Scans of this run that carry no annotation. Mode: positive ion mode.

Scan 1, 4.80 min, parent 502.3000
#1 70.0654,797
#2 84.0809,1016
#3 86.0966,1263
#4 153.9851,746
#5 275.8467,651
#6 502.2953,10000

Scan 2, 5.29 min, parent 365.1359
#1 75.9716,577
#2 78.0260,580
#3 138.0550,1702
#4 365.1359,10000

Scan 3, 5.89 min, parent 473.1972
#1 136.9313,792
#2 154.9419,2363
#3 172.9524,4802
#4 190.9630,1418
#5 210.9679,2681
#6 228.9785,3315
#7 319.1946,4426
#8 337.2052,4224
#9 455.1869,3643
#10 473.1982,10000

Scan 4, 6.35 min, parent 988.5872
#1 62.0605,2494
#2 81.0701,446
#3 95.0854,410
#4 155.0106,685
#5 308.2945,854
#6 339.2897,10000
#7 340.2937,640
#8 419.2561,508
#9 462.2981,1410
#10 480.3089,1053

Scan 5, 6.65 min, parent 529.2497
#1 71.0859,422
#2 104.1072,3254
#3 198.9743,10000
#4 214.9909,796
#5 226.9403,741
#6 253.0037,587
#7 437.2042,6646
#8 444.4694,455
#9 471.2814,383
#10 529.2529,1891

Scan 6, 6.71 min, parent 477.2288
#1 136.9313,1028
#2 154.9420,4910
#3 172.9525,8940
#4 190.9626,2810
#5 192.9583,756
#6 210.9682,4268
#7 228.9790,5747
#8 246.9879,1130
#9 341.2372,827
#10 477.2284,10000

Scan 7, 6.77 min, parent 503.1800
#1 184.9298,1876
#2 202.9404,5122
#3 240.9559,8311
#4 258.9659,1907
#5 333.1501,1636
#6 335.1670,10000
#7 341.3056,995
#8 429.1501,1580
#9 461.2661,1757
#10 503.1864,5454

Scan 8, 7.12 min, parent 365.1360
#1 74.0529,539
#2 95.0857,1109
#3 97.1011,865
#4 134.1281,617
#5 209.0750,641
#6 248.1003,553
#7 365.1362,10000

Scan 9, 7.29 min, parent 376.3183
#1 90.0550,568
#2 108.9153,420
#3 179.8344,446
#4 376.3193,10000

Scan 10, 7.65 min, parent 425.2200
#1 55.9348,856
#2 72.9375,1648
#3 90.9478,941
#4 151.9772,815
#5 168.9802,731
#6 184.9514,2023
#7 186.9474,10000
#8 310.1599,933
#9 329.1771,3313
#10 347.1896,713

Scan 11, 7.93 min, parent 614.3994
#1 55.9350,678
#2 90.9477,600
#3 255.0688,567
#4 275.0733,1747
#5 277.0888,1926
#6 278.0955,1775
#7 295.0997,706
#8 332.1431,2227
#9 334.1590,10000
#10 335.1644,1210

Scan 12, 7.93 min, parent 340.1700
#1 159.0117,1714
#2 171.0115,1683
#3 172.9905,2115
#4 176.9857,4524
#5 187.0063,2368
#6 191.0012,10000
#7 201.0216,1654
#8 205.0172,2727
#9 227.0377,2937
#10 241.0536,1729

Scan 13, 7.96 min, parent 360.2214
#1 56.9653,563
#2 131.0001,440
#3 201.0063,407
#4 319.1951,9688
#5 320.1992,1537
#6 337.2053,10000
#7 338.2083,457

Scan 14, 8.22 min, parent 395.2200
#1 116.9720,4756
#2 116.9845,3269
#3 131.0001,2837
#4 158.9950,3262
#5 173.0111,5356
#6 174.9901,7671
#7 177.0059,4646
#8 189.0058,7646
#9 331.1777,10000
#10 349.1888,5732

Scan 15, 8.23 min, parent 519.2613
#1 57.9599,561
#2 80.9121,657
#3 104.1072,3796
#4 209.9759,736
#5 261.7615,670
#6 459.2519,779
#7 519.2621,10000

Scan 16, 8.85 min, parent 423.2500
#1 116.9719,3149
#2 131.0004,3218
#3 158.9952,3970
#4 173.0109,5332
#5 174.9904,7764
#6 177.0062,4097
#7 181.0527,3247
#8 189.0058,10000
#9 359.2098,7773
#10 377.2178,3892

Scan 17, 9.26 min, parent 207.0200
#1 113.9635,325
#2 115.9641,10000
#3 116.9722,551
#4 133.9747,3755
#5 148.0871,321
#6 156.9911,413
#7 165.1135,560
#8 165.9911,725
#9 166.0974,417
#10 184.0017,1011

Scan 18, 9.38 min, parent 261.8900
#1 74.0663,10000
#2 119.1205,9280
#3 184.8119,8560

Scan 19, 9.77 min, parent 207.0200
#1 115.9642,10000
#2 133.9747,3391
#3 165.1139,374
#4 165.9913,318
#5 184.0016,1549

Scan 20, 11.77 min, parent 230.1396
#1 148.0871,1693
#2 148.9772,10000
#3 149.0712,677
#4 171.9932,7534
#5 179.0068,892
#6 189.1139,1350
#7 191.0250,541
#8 207.0014,2559
#9 207.0192,2106
#10 230.1418,6865

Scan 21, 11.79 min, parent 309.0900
#1 90.9767,574
#2 121.9661,387
#3 186.9931,397
#4 210.0087,469
#5 227.0354,1423
#6 228.0195,1107
#7 229.0148,1171
#8 268.0618,10000
#9 269.0655,498
#10 309.0881,894

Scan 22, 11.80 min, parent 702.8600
#1 55.0644,310
#2 90.9767,5581
#3 158.9645,4983
#4 184.0736,1719
#5 226.9519,10000
#6 268.7049,358
#7 356.0938,422
#8 362.9266,756
#9 490.5642,381
#10 657.4370,428

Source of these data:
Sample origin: Mus musculus
Mass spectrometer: Q Exactive
Study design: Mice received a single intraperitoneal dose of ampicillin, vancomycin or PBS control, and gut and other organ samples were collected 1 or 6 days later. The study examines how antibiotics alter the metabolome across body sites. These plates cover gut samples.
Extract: methanol-water (1:1)
Method: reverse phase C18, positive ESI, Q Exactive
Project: ABX 3D Mouse Plates 1-16
